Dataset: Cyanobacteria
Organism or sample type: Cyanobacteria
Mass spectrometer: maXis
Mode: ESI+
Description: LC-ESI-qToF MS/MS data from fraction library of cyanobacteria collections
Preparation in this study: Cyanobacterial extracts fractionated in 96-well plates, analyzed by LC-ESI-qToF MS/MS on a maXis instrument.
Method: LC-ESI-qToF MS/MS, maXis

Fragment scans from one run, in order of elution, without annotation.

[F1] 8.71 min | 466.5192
m/z  int
242.2866  1.00
158.9622  0.85
368.1538  0.60
174.1347  0.59
227.7904  0.58
463.2066  0.51
137.0942  0.49
442.1991  0.48
177.1199  0.43

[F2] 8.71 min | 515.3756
m/z  int
395.7302  1.00
447.2559  0.63
507.3428  0.57
419.3042  0.56
513.3508  0.54
395.2355  0.53
133.1068  0.51
226.9486  0.49
188.1036  0.47
408.1292  0.46
136.9358  0.45
323.7362  0.45
446.8767  0.44
210.1150  0.43
495.2245  0.42
344.7472  0.41
116.0500  0.40
482.8415  0.38

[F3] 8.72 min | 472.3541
m/z  int
200.9550  1.00
95.9574  0.76
324.0443  0.72
469.5410  0.69
329.1689  0.67
217.9525  0.64
403.1514  0.61
192.9377  0.60
430.3329  0.60
429.2767  0.56
311.3049  0.55
383.3316  0.53
469.7825  0.51
355.3315  0.49
384.8604  0.48
452.4980  0.48
419.2390  0.47

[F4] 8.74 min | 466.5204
m/z  int
449.4046  1.00
263.8548  0.79
170.9119  0.77
406.2818  0.72
435.8696  0.72
134.0958  0.70
225.0565  0.70
367.2346  0.67
289.0203  0.62
463.8920  0.62
239.1491  0.61
135.0536  0.59
295.2029  0.57
344.3481  0.57
451.3762  0.56
443.1547  0.48

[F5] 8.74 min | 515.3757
m/z  int
445.8806  1.00
243.9552  0.92
479.2842  0.88
341.7387  0.86
158.9611  0.84
328.2596  0.84
242.9151  0.80
379.9106  0.80
240.9002  0.78
266.1710  0.76
229.1228  0.70
285.0316  0.70
513.3380  0.68

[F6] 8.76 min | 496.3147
m/z  int
494.5633  1.00
226.9501  0.14
362.9275  0.05
430.9097  0.04
180.1092  0.04
290.9209  0.04
457.3237  0.04
485.3437  0.04
299.3303  0.03
373.2119  0.03
133.0838  0.03
255.2568  0.03
288.9200  0.03

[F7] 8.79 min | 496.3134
m/z  int
494.5636  1.00
226.9508  0.09
494.3525  0.07
453.4806  0.07
336.6957  0.07
396.7720  0.06
362.9341  0.06
430.7623  0.06
463.2794  0.05
430.9124  0.05
494.0694  0.05
461.8286  0.05
493.8129  0.05
455.3301  0.04
356.3225  0.04
283.2538  0.04
457.3493  0.04
328.8946  0.04
127.0340  0.04
355.1140  0.04
431.1796  0.04
449.3795  0.04

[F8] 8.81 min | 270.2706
m/z  int
137.0942  1.00
252.1569  0.98
173.1513  0.90
195.1386  0.87
212.1390  0.81
233.2254  0.79
182.0613  0.77
189.0929  0.77
268.1525  0.77
206.8395  0.76
215.1465  0.73
238.2206  0.73
253.0709  0.73
158.9612  0.71
95.0841  0.66
122.0530  0.64
186.1833  0.64
215.1727  0.63
135.0029  0.61
140.1045  0.61
217.2003  0.61
255.2568  0.61

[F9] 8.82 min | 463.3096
m/z  int
214.1610  1.00
461.3550  0.91
144.0705  0.76
222.1434  0.68
214.2455  0.65
301.2130  0.65
351.1873  0.64
239.2322  0.63
331.7698  0.63
349.2732  0.61
313.7427  0.60
442.1571  0.59
317.2419  0.56
460.8027  0.52
449.3820  0.51
289.1078  0.49
461.0761  0.49
257.2445  0.48
261.0566  0.48
307.1686  0.48
313.2001  0.48
461.2898  0.36

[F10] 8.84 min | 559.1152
m/z  int
301.2107  1.00
302.2105  0.19
303.2151  0.16
374.0995  0.06
555.8443  0.05
432.8048  0.05
411.2303  0.05
397.2238  0.04
355.0651  0.04
429.1487  0.04
226.0577  0.04
292.2558  0.04
217.0801  0.04
224.0665  0.04
283.0394  0.04
518.3109  0.04
489.2860  0.03
557.3231  0.03
342.2354  0.03
267.9987  0.03
222.1582  0.03
296.9182  0.03

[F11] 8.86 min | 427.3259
m/z  int
226.9495  1.00
288.9199  0.37
295.1928  0.36
425.2834  0.33
315.2141  0.31
305.6810  0.26
313.2021  0.26
359.2190  0.26
349.7677  0.25
388.0208  0.23
294.3485  0.22
214.1638  0.22
247.1700  0.22
311.2897  0.21
409.8391  0.21
147.1149  0.21
420.3517  0.21
268.7222  0.20
276.2146  0.20
285.2215  0.20
270.8271  0.19
303.2385  0.19

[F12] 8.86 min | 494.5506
m/z  int
270.3099  1.00
301.2094  0.74
158.1817  0.72
427.2955  0.62
288.9180  0.60
297.1136  0.60
302.2014  0.54
231.0484  0.52
455.3211  0.51
477.4037  0.51
460.7682  0.50
173.0779  0.47
323.9544  0.42
347.2490  0.42
429.2969  0.42
452.8490  0.42
407.2528  0.40
491.2950  0.39
491.3347  0.39
242.2826  0.31
491.4151  0.30

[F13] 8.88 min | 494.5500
m/z  int
288.9211  1.00
362.9308  0.75
226.9517  0.57
492.5513  0.56
373.2105  0.53
123.1192  0.52
250.1666  0.51
188.1034  0.47
469.1437  0.47
356.9025  0.44
111.1151  0.43
133.0974  0.42
441.2115  0.41
378.8094  0.40
479.4013  0.40
358.0143  0.37
242.2856  0.36
54.9408  0.36
177.1091  0.36
363.1837  0.36
338.9556  0.35
368.2755  0.35

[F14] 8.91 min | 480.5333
m/z  int
388.2674  1.00
415.1858  1.00
296.9144  0.98
369.2421  0.98
365.8353  0.96
313.2313  0.94
195.1216  0.92
343.9193  0.92
369.2000  0.92
459.8754  0.88
304.1171  0.87
432.1631  0.85
242.2855  0.83
441.3659  0.83
102.0711  0.79
294.2868  0.79
393.2395  0.79
441.2823  0.77
466.3890  0.77
170.9793  0.75
478.2994  0.75
194.9354  0.73

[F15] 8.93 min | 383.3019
m/z  int
381.1881  1.00
172.1339  0.88
313.1631  0.78
295.1914  0.74
363.1834  0.74
123.1170  0.71
94.0776  0.66
314.2006  0.65
350.7804  0.63
352.2802  0.63
193.1143  0.60
313.1990  0.60
331.2112  0.60
324.1367  0.57
363.3390  0.57
273.1701  0.56
342.2128  0.54
308.1489  0.53
337.0237  0.53
355.2295  0.53
302.2142  0.51

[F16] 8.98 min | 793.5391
m/z  int
133.0926  1.00
382.8320  0.94
226.9526  0.89
226.8207  0.83
288.9243  0.79
479.1654  0.79
420.8773  0.73
151.9864  0.71
243.9421  0.67
434.8637  0.65
460.8485  0.62
613.2911  0.62
634.8703  0.62
661.8249  0.62
722.9691  0.62
383.2643  0.60
533.2345  0.60
723.7772  0.57
659.1508  0.41

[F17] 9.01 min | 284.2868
m/z  int
149.1296  1.00
282.2735  0.91
143.1068  0.87
282.2258  0.83
243.1418  0.76
209.9846  0.73
102.0931  0.69
121.1070  0.68
170.0099  0.65
125.0943  0.63
126.8408  0.63
161.0550  0.63
139.1120  0.61
228.2284  0.61
271.0558  0.61
123.0639  0.60
135.0904  0.60
232.1593  0.59
241.2518  0.59
252.2036  0.59
267.2070  0.59
241.1591  0.56

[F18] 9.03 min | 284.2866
m/z  int
102.0893  1.00
191.1833  0.90
204.1405  0.65
282.2863  0.65
250.1559  0.57
146.8324  0.54
203.0360  0.53
229.0680  0.52
265.1066  0.52
282.0353  0.52
164.1635  0.51
241.2302  0.51
259.1703  0.51
274.9158  0.51
65.9737  0.50
239.1423  0.50
282.1456  0.50
212.2022  0.49
216.9184  0.48
249.9083  0.48
97.0636  0.47
189.0295  0.47

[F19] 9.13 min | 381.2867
m/z  int
295.1933  1.00
109.1041  0.84
174.8808  0.81
179.0128  0.75
363.0582  0.75
145.9465  0.71
158.9647  0.70
207.1397  0.70
206.9736  0.63
250.1381  0.62
338.3353  0.62
331.2184  0.60
174.9388  0.59
313.1754  0.59
354.2811  0.59
271.2362  0.58
297.2024  0.58
221.1442  0.55
238.1096  0.55
343.1262  0.55
359.3217  0.55
379.0803  0.55

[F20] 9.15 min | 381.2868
m/z  int
364.2782  1.00
109.1026  0.94
295.1993  0.94
378.2887  0.81
364.7780  0.64
378.7930  0.62
221.2423  0.58
222.1460  0.56
379.2412  0.56
110.1083  0.54
311.7363  0.53
226.9438  0.51
366.2198  0.51
269.8649  0.50
242.1585  0.49
379.2856  0.47
312.7455  0.46
331.2148  0.46
359.2733  0.46
325.2124  0.45
340.1140  0.44
301.0295  0.43

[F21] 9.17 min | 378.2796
m/z  int
313.2101  1.00
341.2940  0.89
168.9790  0.61
267.2593  0.54
360.1710  0.53
223.0485  0.51
205.0401  0.49
131.0004  0.46
308.2257  0.46
359.2464  0.44
176.1199  0.43
373.1104  0.43
376.2581  0.42
86.9789  0.41
175.9536  0.40
252.0964  0.39
301.2125  0.39
242.8588  0.37
184.0965  0.36
301.1365  0.36

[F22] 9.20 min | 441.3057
m/z  int
399.2656  1.00
374.7303  0.98
141.9713  0.92
372.1522  0.87
123.0838  0.85
381.4280  0.84
439.2749  0.81
181.0180  0.79
319.9621  0.77
342.0471  0.76
99.9849  0.73
438.2526  0.73
365.1999  0.71
368.2638  0.71
397.2747  0.71
313.2806  0.69
403.7141  0.68
226.9528  0.66
439.3239  0.66
371.1643  0.65
323.2417  0.63
146.1148  0.61

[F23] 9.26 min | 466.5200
m/z  int
242.2785  1.00
243.2857  0.81
463.7784  0.67
464.4187  0.55
133.1042  0.46
240.2579  0.45
226.9540  0.42
188.0023  0.38
306.6871  0.38
420.8023  0.36
386.2508  0.35
408.9409  0.35
442.1481  0.35
152.0504  0.34
430.9020  0.34
431.1705  0.34
387.2408  0.34
178.0903  0.33
337.0750  0.33
363.8399  0.33
398.9226  0.33
464.2471  0.32

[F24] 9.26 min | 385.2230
m/z  int
383.3081  1.00
383.2745  0.86
383.4460  0.78
299.1302  0.64
374.2029  0.60
212.0923  0.55
383.4193  0.55
181.1867  0.53
319.3041  0.53
382.4459  0.51
345.1457  0.50
364.7895  0.49
274.9590  0.46
343.2334  0.46
296.2051  0.45
298.3185  0.45
301.2057  0.45

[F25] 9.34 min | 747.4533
m/z  int
385.2355  1.00
386.2382  0.21
540.8773  0.18
387.2338  0.15
226.9619  0.15
611.1589  0.12
254.8972  0.12
379.9172  0.12
113.0721  0.11
175.0307  0.10
743.5036  0.10
743.9215  0.10
710.4072  0.10
354.2696  0.09
407.3523  0.09
745.6685  0.09
272.9100  0.09
292.2248  0.09
441.2984  0.09
609.8904  0.09
694.5217  0.08
184.0693  0.08

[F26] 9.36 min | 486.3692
m/z  int
226.9524  1.00
386.2323  0.74
362.9289  0.68
164.9394  0.63
171.0727  0.63
227.2643  0.54
443.2694  0.54
466.1391  0.52
268.0044  0.50
352.9037  0.49
387.2323  0.48
323.2358  0.46
166.0837  0.45
480.5120  0.45
219.1720  0.44
465.2148  0.44
385.2267  0.38

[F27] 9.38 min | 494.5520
m/z  int
288.9229  1.00
492.5507  0.85
226.9516  0.65
424.8846  0.41
362.9294  0.37
385.2307  0.37
431.3020  0.36
289.9241  0.36
356.9089  0.36
434.1168  0.31
359.8911  0.29
255.7872  0.29
424.3419  0.28
396.4575  0.27
389.1064  0.27
297.2363  0.26
242.2827  0.25
283.1725  0.25
433.2424  0.25
143.0686  0.24
270.3123  0.24
463.2784  0.24

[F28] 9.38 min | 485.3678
m/z  int
483.2684  1.00
303.0868  0.94
161.0650  0.93
282.8946  0.81
185.9802  0.80
253.9319  0.80
267.1613  0.76
383.1550  0.76
226.9374  0.74
461.8013  0.74
482.5512  0.72
418.8790  0.68
483.5270  0.68
441.3109  0.67
449.3146  0.67
216.9211  0.65
219.1749  0.65
325.0899  0.65
419.5146  0.65
481.5573  0.63
385.2334  0.54

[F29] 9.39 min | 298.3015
m/z  int
256.2634  1.00
257.2648  0.27
116.1440  0.09
296.1737  0.07
239.2591  0.07
239.2327  0.06
260.2975  0.06
168.9813  0.06
275.2456  0.06
140.8588  0.06
92.8577  0.06
258.2701  0.06
252.8644  0.06

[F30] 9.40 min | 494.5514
m/z  int
226.9527  1.00
492.5436  0.58
288.9201  0.56
242.2835  0.51
362.9266  0.50
270.3141  0.43
220.9342  0.36
386.2343  0.33
459.8020  0.31
221.7542  0.28
423.2398  0.26
423.3791  0.26
203.9100  0.25
418.1624  0.25
241.2643  0.24
403.3657  0.23
448.8969  0.23
463.2691  0.22
256.2774  0.22
268.0434  0.22
362.3414  0.22
385.2316  0.22

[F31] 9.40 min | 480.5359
m/z  int
445.2742  1.00
253.2094  0.84
204.0550  0.82
397.1313  0.82
478.5466  0.82
471.3260  0.77
464.8123  0.76
140.9580  0.73
242.2802  0.73
206.9991  0.69
351.2943  0.69
431.7855  0.68
385.2355  0.66
246.9410  0.64
396.8934  0.64
200.9486  0.63
383.8290  0.63
254.1412  0.61
422.8183  0.61
353.2551  0.60
417.8125  0.60
401.3340  0.56

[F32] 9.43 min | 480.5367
m/z  int
133.0878  1.00
224.1698  0.96
256.3027  0.96
452.2081  0.94
413.2818  0.90
416.6862  0.90
439.3228  0.90
264.9247  0.87
334.7690  0.87
336.3218  0.87
339.1487  0.87
366.9008  0.87
464.4001  0.83
415.2820  0.79
288.9153  0.75
363.9300  0.75
477.3194  0.75
280.8997  0.73
315.9977  0.73
414.9536  0.71
433.4325  0.71
447.2874  0.71

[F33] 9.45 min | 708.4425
m/z  int
706.4827  1.00
226.9521  0.82
705.9732  0.80
430.9175  0.50
705.4954  0.48
479.0639  0.40
564.3277  0.39
698.4641  0.39
628.9009  0.38
305.2101  0.36
388.8465  0.36
668.1502  0.36
699.5531  0.35
204.8485  0.34
450.2674  0.34
695.0812  0.33
115.0824  0.32
480.5577  0.32
705.4573  0.31
309.3016  0.31
466.5420  0.31
243.9352  0.30

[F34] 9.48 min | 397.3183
m/z  int
200.9567  1.00
163.1320  0.90
240.2693  0.90
334.7832  0.90
357.1473  0.90
364.8336  0.86
285.8134  0.80
181.0548  0.78
282.3052  0.74
301.2079  0.73
175.0094  0.65

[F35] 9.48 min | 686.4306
m/z  int
226.9471  1.00
638.6296  0.86
683.9658  0.78
683.4221  0.77
574.9616  0.66
353.2861  0.64
684.4337  0.60
684.4741  0.59
341.3103  0.57
158.9703  0.54
404.9251  0.52
603.9717  0.51
357.1473  0.49
297.3146  0.48
519.3870  0.48
588.1341  0.48
332.2865  0.47
675.4691  0.47
252.8607  0.46
585.8826  0.46
211.2432  0.45
259.9182  0.45

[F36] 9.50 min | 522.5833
m/z  int
388.8543  1.00
520.5859  0.88
520.5341  0.82
517.0948  0.63
498.4774  0.55
320.8708  0.54
507.4789  0.52
489.4992  0.50
500.2517  0.49
459.3490  0.48
397.1187  0.43
519.8438  0.43
520.8302  0.43
208.7574  0.42
359.2526  0.42
442.4865  0.42
185.1298  0.41
270.3232  0.41
461.3386  0.41
164.0814  0.40
267.8735  0.40
419.7094  0.40

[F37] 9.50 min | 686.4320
m/z  int
226.9461  1.00
683.9761  0.89
655.3935  0.61
505.8575  0.60
680.4794  0.60
384.3821  0.58
638.7603  0.58
107.9677  0.53
419.2448  0.51
684.0867  0.51
362.9243  0.48
381.2867  0.48
621.7751  0.48
683.4460  0.47
268.9461  0.44
353.2762  0.44
644.2540  0.44
305.1684  0.42
357.1511  0.42
455.3317  0.42
683.3843  0.42
683.5486  0.40

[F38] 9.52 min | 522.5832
m/z  int
270.3170  1.00
520.5799  0.96
226.9489  0.57
519.3552  0.44
158.9692  0.42
457.1125  0.42
485.3693  0.41
395.2411  0.40
480.4585  0.39
493.3457  0.38
122.0985  0.38
210.8471  0.38
273.1855  0.38
340.3550  0.38
201.0836  0.37
478.8808  0.37
483.0486  0.37
519.2781  0.37
519.4982  0.37
268.3109  0.36
304.8868  0.36
386.1827  0.36

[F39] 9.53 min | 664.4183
m/z  int
661.4501  1.00
661.9607  0.89
144.0744  0.52
443.8593  0.49
620.2773  0.48
340.9022  0.47
158.9603  0.46
162.9414  0.46
327.9586  0.45
405.2895  0.45
524.8387  0.44
134.0904  0.42
226.9509  0.41
327.9298  0.41
344.2281  0.41
538.8214  0.41
167.0644  0.39
402.7935  0.39
661.5106  0.38
215.8171  0.37
303.1138  0.37
393.8735  0.37

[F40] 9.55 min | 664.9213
m/z  int
226.9503  1.00
661.9615  0.98
662.4586  0.80
158.9653  0.45
430.9118  0.32
591.0959  0.32
655.3985  0.31
177.1136  0.30
653.9647  0.30
661.9145  0.27
362.9273  0.27
644.6075  0.27
326.9612  0.26
346.7914  0.26
340.2155  0.25
232.1344  0.25
294.9389  0.25
283.2725  0.24
661.4492  0.24
538.9230  0.24
662.8728  0.23
379.9163  0.23

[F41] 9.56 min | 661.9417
m/z  int
226.9513  1.00
524.8228  0.93
177.1189  0.80
410.7843  0.73
263.1298  0.71
264.8920  0.69
524.6883  0.67
392.1890  0.65
301.1768  0.63
336.2411  0.63
133.0876  0.60
460.8044  0.60
659.6694  0.60
158.9678  0.59
306.1668  0.59
495.2393  0.59
184.8958  0.57
658.3668  0.57
653.4386  0.56
456.8573  0.55
252.8765  0.53
388.8542  0.52

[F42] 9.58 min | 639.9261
m/z  int
256.2609  1.00
226.9504  0.92
271.1729  0.90
633.9259  0.86
177.1115  0.85
300.9971  0.83
575.1187  0.81
621.3332  0.79
635.1991  0.79
281.1194  0.77
297.2762  0.77
608.8668  0.77
279.1011  0.75
446.8870  0.75
566.8855  0.75
609.4070  0.73
632.9193  0.73
219.9970  0.71
620.6885  0.71
221.1319  0.69
470.8282  0.69
498.9171  0.69

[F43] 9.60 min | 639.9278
m/z  int
639.9368  1.00
631.4583  0.54
226.9520  0.52
179.1334  0.47
637.4733  0.44
612.4368  0.44
117.0870  0.40
507.8283  0.40
535.8275  0.37
622.6334  0.37
636.3782  0.37
255.9042  0.36
479.7781  0.35
527.8836  0.35
301.1594  0.33
371.1433  0.33
366.3020  0.33
615.9876  0.33
265.1510  0.32
523.5992  0.32
366.8697  0.31
637.9655  0.31

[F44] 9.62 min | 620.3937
m/z  int
617.9334  1.00
618.4264  0.91
522.6051  0.48
226.9502  0.46
617.4254  0.42
555.3297  0.41
297.3143  0.37
347.2916  0.36
614.5413  0.36
166.0883  0.35
483.7921  0.35
381.2903  0.33
450.7654  0.33
618.1262  0.33
227.9752  0.33
488.7638  0.33
609.4138  0.33
489.0718  0.32
215.0751  0.31
102.0706  0.31
583.0869  0.31
117.0870  0.30

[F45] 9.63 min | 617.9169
m/z  int
609.4331  1.00
430.9206  0.82
358.2610  0.71
483.2801  0.70
609.9166  0.68
584.8806  0.65
218.9180  0.64
220.9336  0.61
187.0940  0.60
401.1097  0.60
131.0727  0.58
133.0852  0.58
427.3178  0.55
554.8468  0.55
135.0021  0.53
362.9354  0.53
566.7265  0.53
615.4579  0.52
128.9445  0.51
464.2535  0.49
614.3292  0.49
315.0498  0.48

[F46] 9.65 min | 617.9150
m/z  int
615.4394  1.00
597.6157  0.98
200.9530  0.90
276.1501  0.88
387.2351  0.88
483.8708  0.88
609.4142  0.85
320.8547  0.80
254.1341  0.78
98.1130  0.77
609.9265  0.77
218.9210  0.75
566.8970  0.75
226.9577  0.73
602.5782  0.73
607.4337  0.73
219.1713  0.72
458.8369  0.70
481.0822  0.70
523.6036  0.70
344.9962  0.68
465.2616  0.68

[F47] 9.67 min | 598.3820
m/z  int
226.9507  1.00
587.8994  0.80
596.4114  0.70
461.2595  0.64
595.3819  0.61
430.9205  0.60
596.5753  0.59
595.9237  0.55
243.1742  0.52
558.5732  0.49
205.1418  0.48
389.2740  0.48
461.7677  0.48
160.1290  0.44
265.1672  0.43
133.0867  0.42
166.0884  0.41
225.0850  0.41
380.2808  0.41
228.9631  0.40
513.3815  0.40
200.9503  0.39

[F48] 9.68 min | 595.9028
m/z  int
587.9194  1.00
495.5712  0.93
588.4088  0.70
528.0482  0.68
316.9069  0.64
510.7068  0.61
512.8766  0.60
558.4291  0.60
158.9627  0.59
184.8896  0.58
314.3438  0.58
322.8611  0.58
226.9519  0.56
594.3539  0.56
174.1100  0.55
558.5419  0.55
562.5324  0.55
588.9254  0.55
403.3007  0.54
458.9308  0.54
197.1859  0.53
417.2341  0.51

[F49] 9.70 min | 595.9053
m/z  int
595.9136  1.00
131.0728  0.37
587.4098  0.35
276.1536  0.27
507.2792  0.23
590.2205  0.23
587.9103  0.22
432.8852  0.22
494.5655  0.22
588.4014  0.22
355.0594  0.21
314.3510  0.21
133.0830  0.20
505.3204  0.20
525.2976  0.19
593.1199  0.19
284.9157  0.19
465.2662  0.19
215.1248  0.18
510.9004  0.18
513.4088  0.18
158.9678  0.18

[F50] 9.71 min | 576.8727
m/z  int
574.4061  1.00
442.8662  0.93
298.6817  0.81
430.9580  0.81
565.3950  0.70
528.3457  0.69
372.9667  0.67
380.7933  0.67
574.4891  0.67
160.9661  0.66
561.4995  0.66
297.2425  0.64
276.1569  0.63
540.3467  0.62
573.9086  0.60
439.8813  0.59
177.1136  0.58
265.1187  0.56
314.8487  0.56
533.0629  0.56
575.2955  0.56
352.8393  0.55

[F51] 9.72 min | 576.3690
m/z  int
573.9027  1.00
574.4062  0.70
565.8950  0.58
573.4094  0.27
450.2760  0.24
131.0706  0.22
409.0561  0.20
566.6315  0.20
380.7896  0.20
320.1747  0.19
436.8276  0.19
439.2599  0.19
506.3590  0.19
568.7090  0.19
574.3035  0.19
120.0971  0.18
555.2553  0.18
573.4835  0.18
363.0054  0.18
514.3835  0.18
378.8157  0.18
439.7438  0.18

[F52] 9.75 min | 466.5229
m/z  int
382.1616  1.00
265.0411  0.97
266.7869  0.97
242.2805  0.95
413.8190  0.95
221.9733  0.85
464.3702  0.82
210.1197  0.78
387.1298  0.77
197.0324  0.72
329.1166  0.72
330.9205  0.72
195.0709  0.68
265.9619  0.68
386.2220  0.67
181.0522  0.63
367.7739  0.63
241.9719  0.62
425.2147  0.62
220.0562  0.60
243.2800  0.60
342.9667  0.60

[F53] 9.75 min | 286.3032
m/z  int
284.3291  1.00
284.2900  0.95
144.1056  0.74
100.1160  0.70
217.0849  0.66
220.9371  0.57
240.1182  0.55
253.1805  0.51
253.2058  0.51
269.9424  0.50

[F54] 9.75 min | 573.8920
m/z  int
573.8990  1.00
540.0094  0.64
565.8925  0.53
566.4003  0.33
358.2640  0.32
232.1315  0.29
111.1188  0.29
371.2510  0.29
565.3956  0.28
500.2340  0.27
305.1963  0.26
117.0505  0.26
231.0867  0.24
526.2851  0.23
188.1025  0.23
370.2433  0.23
552.2677  0.23
200.9511  0.21
439.2557  0.21
336.7560  0.21
523.0079  0.21
566.8882  0.21

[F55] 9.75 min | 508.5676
m/z  int
226.9466  1.00
465.0175  0.69
356.8955  0.65
326.1917  0.64
476.3500  0.58
424.0993  0.57
233.8537  0.55
506.5635  0.55
446.7949  0.54
439.1431  0.53
320.9442  0.52
475.2996  0.52
263.1364  0.51
506.5256  0.51
439.2849  0.48
437.2436  0.47
270.3055  0.46
374.9025  0.46
469.1806  0.45
411.4826  0.43
447.9018  0.43
306.8934  0.39

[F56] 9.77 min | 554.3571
m/z  int
551.8952  1.00
552.3943  0.94
543.8854  0.88
364.2257  0.74
475.4687  0.74
545.3890  0.72
121.9622  0.70
521.0027  0.67
188.0944  0.65
538.0042  0.64
472.9207  0.60
306.8985  0.59
550.6367  0.58
551.6349  0.56
551.7766  0.54
551.8234  0.54
461.1933  0.53
551.3616  0.53
133.0876  0.52
460.8686  0.49
528.0989  0.49
540.0046  0.49

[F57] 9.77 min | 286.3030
m/z  int
220.9357  1.00
275.1493  0.67
199.7624  0.60
284.2950  0.56
268.2922  0.52
229.1215  0.51
168.1413  0.49
265.0443  0.45
210.9685  0.43
284.3264  0.43

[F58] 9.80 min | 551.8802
m/z  int
543.3796  1.00
527.9869  0.98
543.8820  0.94
336.2704  0.74
220.1418  0.67
301.2163  0.65
243.1775  0.63
333.1903  0.63
451.9834  0.62
528.9959  0.61
166.0896  0.60
533.7708  0.60
272.1964  0.59
355.7872  0.59
254.1407  0.56
540.0092  0.55
341.3507  0.54
518.9926  0.54
544.3769  0.54
301.7158  0.53
309.2526  0.53
185.1361  0.52

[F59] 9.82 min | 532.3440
m/z  int
511.0085  1.00
166.0903  0.90
521.8643  0.80
530.6812  0.74
529.8792  0.53
481.2670  0.50
135.0022  0.50
184.2065  0.50
529.5449  0.50
232.1257  0.47
358.2648  0.46
521.3719  0.46
395.2213  0.45
264.0732  0.44
521.3470  0.43
226.9549  0.42
452.9400  0.42
203.1375  0.41
280.8627  0.41
318.7910  0.40
330.9131  0.40
530.2640  0.40

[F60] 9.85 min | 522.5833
m/z  int
270.3141  1.00
520.5791  0.71
451.4755  0.44
318.8618  0.42
144.0744  0.41
90.9764  0.36
233.1328  0.36
320.3310  0.36
307.1214  0.35
312.1039  0.34
362.2192  0.32
481.3529  0.32
490.4238  0.32
520.2993  0.32
133.0853  0.31
197.0769  0.31
252.8732  0.30
515.5571  0.30
154.0931  0.29
384.9204  0.29
439.8018  0.28
162.1244  0.28

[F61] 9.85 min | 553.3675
m/z  int
550.6329  1.00
543.3791  0.63
213.0836  0.52
117.9629  0.51
539.5003  0.46
551.3314  0.46
546.6231  0.46
529.0089  0.43
273.1820  0.41
185.1339  0.41
537.9761  0.41
519.5000  0.40
550.4075  0.39
434.0989  0.37
229.2389  0.37
518.3455  0.35
529.2515  0.35
551.1942  0.35
507.8641  0.34
253.1612  0.33
353.0597  0.33
281.9307  0.33

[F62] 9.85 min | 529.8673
m/z  int
521.3611  1.00
232.1291  0.77
521.8635  0.56
465.2189  0.45
437.2390  0.38
527.3849  0.37
226.9578  0.36
496.3290  0.36
173.1555  0.36
443.3310  0.36
427.3137  0.35
395.2329  0.34
115.1123  0.33
527.1752  0.32
157.0841  0.31
253.8741  0.31
362.0640  0.31
133.0898  0.30
221.1347  0.30
314.2380  0.29
474.3971  0.29
176.1324  0.29

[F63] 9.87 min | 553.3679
m/z  int
551.3279  1.00
550.6326  0.56
509.9752  0.29
551.6323  0.25
543.8815  0.23
551.4909  0.23
487.1812  0.18
185.1312  0.18
529.5627  0.17
302.7291  0.16
529.0042  0.16
473.9767  0.16
272.1929  0.16
511.4939  0.15
446.3023  0.15
417.2299  0.15
543.4082  0.15
527.9941  0.14
510.9855  0.14
166.0934  0.14
183.0899  0.14
550.8836  0.14
